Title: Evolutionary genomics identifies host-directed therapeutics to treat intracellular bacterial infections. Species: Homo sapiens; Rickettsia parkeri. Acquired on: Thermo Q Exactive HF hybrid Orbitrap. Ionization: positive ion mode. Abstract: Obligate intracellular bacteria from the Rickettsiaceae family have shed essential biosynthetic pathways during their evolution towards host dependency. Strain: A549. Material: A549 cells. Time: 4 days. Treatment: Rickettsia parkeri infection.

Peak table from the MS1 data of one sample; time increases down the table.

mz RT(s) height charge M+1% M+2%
570.5473 630 2.0e6 - - -
912.7507 630 1.3e6 - - -
885.8602 630 1.1e6 - - -
609.5247 630 8.4e5 - - -
828.7902 630 4.5e6 - - -
822.6820 630 2.3e6 - - -
1021.8991 630 2.3e6 1 32 -
843.6840 630 1.6e6 1 56 -
231.4473 630 8.2e5 - - -
866.8164 631 5.2e6 1 63 23
880.8280 631 4.3e6 - - -
962.8160 631 4.1e6 - - -
301.7878 631 3.2e6 - - -
1264.1736 631 2.1e6 - - -
915.8983 631 1.4e6 - - -
349.2053 631 1.1e6 - - -
231.1962 631 9.7e5 - - -
869.6992 631 2.7e6 - - -
393.2314 631 1.2e6 - - -
894.7922 631 1.0e6 - - -
523.4722 632 5.2e6 1 39 -
956.8066 632 3.7e6 1 73 -
681.4837 632 1.4e6 - - -
242.1207 632 1.2e6 - - -
878.8058 632 9.5e6 1 55 -
905.8353 632 8.8e6 - - -
576.5067 632 5.1e6 - - -
909.8574 632 2.1e6 - - -
304.1756 632 1.3e6 - - -
959.8316 632 1.1e6 - - -
301.7939 633 6.7e6 - - -
604.5383 633 2.7e6 - - -
850.2107 633 1.4e6 - - -
918.7942 633 1.3e6 - - -
824.0954 633 1.0e6 - - -
849.3249 633 1.5e6 - - -
237.7006 633 7.5e5 - - -
436.2543 633 2.5e6 - - -
980.8426 633 1.2e6 - - -
850.1742 634 3.2e6 - - -
